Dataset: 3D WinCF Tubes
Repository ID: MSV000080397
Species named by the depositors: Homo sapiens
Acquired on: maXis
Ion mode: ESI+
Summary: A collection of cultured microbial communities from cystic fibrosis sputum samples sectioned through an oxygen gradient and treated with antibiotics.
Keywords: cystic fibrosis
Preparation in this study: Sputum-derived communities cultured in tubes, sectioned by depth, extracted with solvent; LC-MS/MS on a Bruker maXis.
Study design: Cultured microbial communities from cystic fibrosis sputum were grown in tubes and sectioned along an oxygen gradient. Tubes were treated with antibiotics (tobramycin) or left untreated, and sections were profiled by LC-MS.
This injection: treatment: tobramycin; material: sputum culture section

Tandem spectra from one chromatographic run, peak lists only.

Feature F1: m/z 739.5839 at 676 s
below 5%: 109.0974,116.1258,200.1465,252.0887,259.1468,280.1597,308.2324,311.1078,329.1263,548.4991,597.4772,736.4680. 5-20%: 83.0467,177.0900,184.0762,187.0746,205.0827,215.0676,216.1324,233.0793,262.1379,268.2595,270.1067,306.1339,309.1519,310.1540,313.2817,324.1339,326.1601,354.2314,381.2324,599.5126,695.4683. above 20% of base peak: 251.0887,269.1015,308.1497.

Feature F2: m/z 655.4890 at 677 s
5-20%: 85.0933,133.0825,135.1152,156.9514,173.0021,177.1106,187.1458,191.1015,197.0812,207.0692,208.1291,216.9183,218.1820,249.7442,253.0790,262.1110,281.1197,283.2636,291.2019,297.2772,304.2271,309.2054,309.6810,319.2408,331.0946,335.2515,339.2850,373.2757,529.0169,532.4837,588.5333,588.6185,601.5123,653.5588. above 20% of base peak: 225.0737,655.4853.

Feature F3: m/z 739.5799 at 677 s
5-20%: 47.0315,72.9727,163.1631,205.0853,223.0939,227.9884,234.1474,238.0717,244.1388,251.1410,252.0909,262.1435,268.9815,270.0982,280.1489,280.1739,288.1255,290.1339,304.1681,306.1314,307.1377,325.1425,340.1185,364.9311,381.2309,438.2762,537.5349,597.4868,601.5074,602.5203,683.4930,684.5146. above 20% of base peak: 251.0904,269.0990,308.1480,309.1517.

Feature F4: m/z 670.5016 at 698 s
below 5%: 81.0621,97.0939,101.0652,109.0950,110.0981,124.0741,133.0988,147.0730,177.0882,196.1277,230.1189,248.1387,265.1681,288.8992,309.0592,311.2928,337.2323,339.2818,409.1567,425.3290,438.3951,452.9863,505.0317,510.5908,515.4535,560.3805. 5-20%: 193.1160,276.1208,334.1275,428.2470,429.2367,446.2489,447.2541,559.3724. above 20% of base peak: 558.3748,670.5002.

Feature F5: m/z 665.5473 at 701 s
5-20%: 121.0579,157.0964,168.0988,174.1240,175.1091,177.1298,199.0579,202.1179,203.1243,205.1381,206.1443,215.0901,216.1585,220.1339,222.9864,248.1629,266.1305,294.1572,295.1229,295.1453,341.2205,409.2580,496.2704,558.3820,648.5399,661.4568,662.4956,663.5654. above 20% of base peak: 135.0741,147.1143,204.1381,248.1289,276.1217,277.1225,294.1306,662.4555.

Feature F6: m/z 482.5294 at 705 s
5-20%: 85.0945,89.0503,95.0793,100.1144,101.0534,104.0099,159.1136,162.0458,210.2258,228.9298,240.2630,247.1101,252.2521,254.3211,255.2856,256.2504,256.2745,256.3052,258.2766,265.0197,283.1743,329.7733,354.0179,392.3216,413.2975,465.5273,466.5194,469.7154,479.2632,480.4041. above 20% of base peak: 226.2509,228.2242,254.2797,464.5188,480.5513,482.5290.

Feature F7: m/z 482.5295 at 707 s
5-20%: 151.0266,172.0339,176.0569,210.0469,220.0305,226.2484,226.2694,229.2725,230.2548,240.2705,246.0423,254.2829,255.2823,256.2838,258.2812,260.0431,272.9810,282.3165,286.3003,288.3152,300.0676,312.2935,321.1411,325.0394,360.1894,366.4146,395.1059,404.1743,412.2147,427.8092,435.4080,458.5078,464.5204,465.5175. above 20% of base peak: 480.5455,482.5299.

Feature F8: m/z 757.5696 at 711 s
below 5%: 73.0018,103.0718,124.9994,138.0547,146.8949,163.0697,216.0649,217.1474,247.0919,265.0649,266.1567,275.1961,299.0657,306.2007,323.9117,330.2860,337.1749,339.2953,373.0850,374.7532,390.3042,463.3564,503.3072,574.4935,641.5171,645.5059,753.5457,755.5441. 5-20%: 47.0139,146.9760,185.0779,297.0807,601.5046,645.4419. above 20% of base peak: 184.0697,757.5749.

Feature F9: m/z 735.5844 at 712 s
5-20%: 123.1168,125.0522,154.1520,164.0045,179.1372,232.9070,235.1360,297.0849,298.1412,317.2085,342.1265,351.2463,385.3463,391.1197,410.2655,467.3594,476.2064,476.3756,491.3030,520.4239,563.3864,575.4996,595.5104,597.5399,605.4499,712.5155,716.5327. above 20% of base peak: 184.0709,279.1340,391.2582,392.2604,409.2660,521.3928,597.4781,651.5163,735.5885.

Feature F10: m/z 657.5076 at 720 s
5-20%: 87.0376,95.0811,123.9372,132.8653,133.0808,135.1089,159.9875,176.0308,216.9924,226.9550,254.0582,261.2246,264.2795,282.2085,289.9415,292.2614,300.3091,311.2866,331.1756,335.2506,340.2960,344.2274,349.0573,367.1728,398.3374,417.2555,418.9789,450.3850,459.2841,485.7214,531.4040,590.4842,638.5806,655.5584. above 20% of base peak: 319.2215,657.5068.

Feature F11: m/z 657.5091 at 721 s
5-20%: 107.9604,109.0974,123.0359,132.0943,158.9583,163.1436,174.0950,181.0965,186.0197,225.0753,226.9491,251.1611,254.9875,261.2536,295.1912,302.2208,315.2696,317.2599,319.2246,321.2415,339.2901,341.3141,352.2475,357.3248,377.2090,418.3121,445.1985,451.4067,475.0776,499.2291,521.4478,552.2953,587.4644,596.0816. above 20% of base peak: 340.2851,657.5131.

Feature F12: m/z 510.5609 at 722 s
5-20%: 89.0523,104.9718,196.2063,232.0051,242.2781,248.1332,254.1185,256.2619,257.2654,258.2740,260.1623,275.0382,282.3149,283.2549,286.3109,287.1761,303.8091,308.1068,317.2068,333.2882,344.9766,345.2388,369.0150,398.1987,426.1998,465.4056,467.3708,469.3892,469.4617,492.3772,492.5566,506.0344,507.5693. above 20% of base peak: 176.0615,508.5800,510.5585.

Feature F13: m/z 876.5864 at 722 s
5-20%: 132.0940,194.0206,214.1289,225.2210,261.1048,324.1075,325.1210,333.2403,346.9837,362.1538,367.2636,420.1958,435.2255,463.1635,555.8270,591.3917,604.4671,622.0259,718.9905,795.5331,815.2722,815.5587,816.5515,822.6370,826.5206,872.5323. above 20% of base peak: 184.0662,305.1045,307.1214,323.1073,666.4986,808.5877,872.6143,873.6299,874.6428,876.5875.

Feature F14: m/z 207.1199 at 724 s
below 5%: 205.1197. 5-20%: 79.0464,84.9702,94.0578,104.0463,105.0383,107.0609,108.0483,109.0364,110.0789,119.0524,120.0457,121.0725,122.0645,123.0770,124.0857,130.0677,145.0710,148.0759,149.0656,149.1020,162.9597,165.0985,175.1024,176.0824,205.0998. above 20% of base peak: 150.0612,151.0576.

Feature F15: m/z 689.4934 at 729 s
5-20%: 89.0536,152.1176,161.1252,195.0208,200.0610,205.1143,215.1649,221.2403,226.9399,240.0673,241.0653,261.1429,263.2351,280.9362,283.2566,292.9264,300.1009,319.2050,353.2013,516.3596,520.0930,532.3823,542.4883,552.4324,573.3956,577.5156,578.3734,622.5542,638.6224,667.6133,674.5342,685.4197,686.6432,687.4196. above 20% of base peak: 577.3730,689.4938.

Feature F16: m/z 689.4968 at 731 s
below 5%: 184.8792,195.0628,239.0482,241.0661,354.1102,360.9812,466.2478,506.3631,522.3356,562.6089,572.0881,619.2710,622.3220. 5-20%: 149.1316,150.0628,158.9551,162.9855,181.0797,182.0118,231.9466,241.1366,393.1830,418.3631,465.2467,490.4274,494.5653,523.1674,523.2856,550.4769,560.5053,578.3741,579.3949,631.4699,686.4551. above 20% of base peak: 577.3657,689.4948.

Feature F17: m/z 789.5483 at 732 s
5-20%: 124.0831,125.0011,131.0107,134.0867,146.9730,185.0710,190.0205,210.1013,216.9168,233.1715,297.0890,298.9828,322.0924,353.2057,374.9755,401.3052,426.0627,443.2528,503.3440,505.3545,508.3514,517.4091,549.3168,648.5330,661.5388,666.4941,674.4684,677.4103,726.4869,733.4851,785.5594,786.5944,787.5953,787.7295. above 20% of base peak: 184.0708,789.5449.

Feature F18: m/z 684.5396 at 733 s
5-20%: 103.0494,145.1601,149.0568,165.1397,165.8046,166.0939,167.0689,169.0791,172.0961,177.7911,179.0684,195.0553,211.0574,216.9243,221.0929,222.0504,223.8831,240.0606,251.1727,257.0652,277.1048,295.1174,313.1266,313.1718,314.2104,352.1939,386.3506,418.9531,465.2441,496.2646,527.4370,562.9205,578.4104. above 20% of base peak: 193.0457,221.0440,239.0546.

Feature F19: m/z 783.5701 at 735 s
5-20%: 86.0886,101.0631,120.9582,162.0427,184.1124,189.0860,194.9960,210.0839,226.9481,253.1866,290.1333,298.0973,336.1531,336.1906,356.3506,392.2093,409.2171,465.3596,575.5074,599.4943,623.5070,721.4670,723.4904,724.5032,725.5406. above 20% of base peak: 146.9758,184.0703,235.0916,279.0845,280.0858,297.0948,353.1591,577.5153,599.5021,780.5486,783.5651.

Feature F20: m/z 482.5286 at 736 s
5-20%: 89.0538,138.1080,140.9681,141.0885,149.1340,162.0428,162.9931,185.0171,224.9610,226.2461,228.2347,230.2509,240.2638,247.3062,255.2823,256.2970,258.2803,268.2945,282.3042,286.3060,309.1636,349.0410,351.0904,352.8096,360.1848,381.4274,413.2436,427.1958,440.3070,480.5135. above 20% of base peak: 242.2863,254.2816,393.3304,464.5167,480.5533,482.5270.

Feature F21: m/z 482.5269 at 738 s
5-20%: 68.8809,75.9904,85.0950,107.9638,152.9547,162.0475,176.0614,189.0320,189.1578,208.9527,215.0334,226.2475,230.2446,255.2844,256.2286,258.2737,259.2732,259.3180,282.3062,296.3315,317.2119,324.3575,351.3132,421.2255,424.4875,441.3912,446.8960,462.4131,464.4286,465.5134,480.2881,480.4493. above 20% of base peak: 254.2850,464.5198,480.5476,482.5291.

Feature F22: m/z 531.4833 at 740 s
5-20%: 120.9601,134.0173,158.9588,162.0399,165.0116,178.0134,190.0145,222.0273,226.9438,229.9703,230.9541,231.0992,233.0221,252.8730,256.9737,259.9522,267.1714,269.8228,279.2259,284.2710,297.2698,302.9519,313.1780,334.2702,337.0782,426.7882,438.8640,446.4296,471.0320,485.3111,487.3101,527.0290,528.5507,528.5908,529.5392. above 20% of base peak: 531.4843.

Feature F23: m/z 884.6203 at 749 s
5-20%: 113.0650,124.0804,125.0767,146.9786,216.9327,226.9471,256.9547,290.2346,297.0904,305.9698,337.1296,342.8611,374.1725,376.1690,380.9534,392.1723,411.2034,443.0594,449.2401,450.2307,456.9410,517.2996,554.4058,600.3568,712.4625,744.5618,761.4661,782.7036,822.6283,823.6312,824.6270,870.0289,872.7222,879.4533,881.5709. above 20% of base peak: 884.6256.

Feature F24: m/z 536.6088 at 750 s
5-20%: 82.0609,151.0920,162.9903,171.9837,176.0634,181.0981,193.1044,211.9983,215.0920,215.2116,237.2124,252.2705,254.0473,258.0138,263.0868,265.2710,266.8403,270.3163,278.2769,282.2757,283.2733,285.3347,299.3128,317.0386,319.2227,337.3632,340.3602,366.1964,400.2141,417.5091,426.7844,471.2611,520.5056,534.5587. above 20% of base peak: 264.2645,536.6047.

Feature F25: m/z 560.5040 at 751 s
below 5%: 287.9136,514.3531. 5-20%: 80.9905,134.0110,147.0128,148.0777,162.0456,162.9968,176.0594,189.0574,190.0153,208.1296,233.0231,234.1411,256.2550,266.8477,281.2537,288.9399,311.1176,355.1815,381.4126,459.0271,461.2572,469.3443,475.2888,502.7295,516.4833,543.5231,557.4119,557.6755,558.5165. above 20% of base peak: 560.5070.

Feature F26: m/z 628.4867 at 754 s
below 5%: 134.0199,137.1261,232.2737,237.0852,240.2422,265.1968,287.0299,298.2755,309.3244,313.3018,359.0048,428.9395,467.3816,508.5125,544.6208,560.4420,560.5814,561.6898,562.5759,564.9594,566.8320,572.2782,625.4151,626.6685. 5-20%: 119.9959,218.9167,226.0416,274.1574,314.2720,337.2784,390.4286,505.1426,562.5092,569.3687. above 20% of base peak: 560.4998,561.5048.

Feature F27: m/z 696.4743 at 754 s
below 5%: 181.0448,236.1220,298.9694,309.2719,311.2853,321.9174,323.1562,348.3209,393.9007,406.3022,418.3549,424.9799,430.4106,450.2397,463.2607,482.3770,519.3549,531.3926,551.5130,562.5947,563.5094,572.5826,577.5068,579.5342,602.5172,639.4725,692.4739,693.5275. 5-20%: 137.1238,181.9608,277.1774,466.7372,562.5092. above 20% of base peak: 560.5001,561.5030,694.6237.

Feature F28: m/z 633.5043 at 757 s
5-20%: 98.9101,161.1277,214.1600,216.9238,226.9447,228.1021,230.2418,269.1115,282.3071,311.2848,338.2728,339.2838,352.3386,352.7865,369.3565,377.2551,406.2213,413.2832,423.3497,425.2825,425.4055,435.4476,465.4081,475.9546,492.5594,510.5487,520.2695,523.6120,524.9866,563.4474,563.5042,607.4789,616.5817,631.5259. above 20% of base peak: 562.4932,633.4989.

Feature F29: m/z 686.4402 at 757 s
5-20%: 89.9205,133.0777,149.1022,151.0822,160.1174,170.0832,186.8437,195.0623,205.1056,221.0392,223.0594,224.0640,239.0493,240.0631,241.0752,289.1720,301.0278,315.1465,317.2078,318.2092,319.2013,333.8380,336.3691,369.3527,370.2625,464.2874,467.2432,560.5728,562.5019,621.4086,630.5150,683.4639,683.5393,684.5850. above 20% of base peak: 560.4995,561.4962.

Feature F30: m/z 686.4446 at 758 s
5-20%: 166.1064,177.1076,183.0563,197.0721,213.0706,221.2167,230.0459,239.0540,240.0540,241.0653,242.9238,249.1286,251.1502,255.1004,291.9915,310.2445,312.0395,318.2007,319.2177,320.2891,323.2988,408.2277,458.9745,473.3521,477.4349,483.4259,537.1492,560.5798,563.1317,563.5327,571.4741,626.5334,671.5534,683.5162. above 20% of base peak: 560.5029,561.4963.
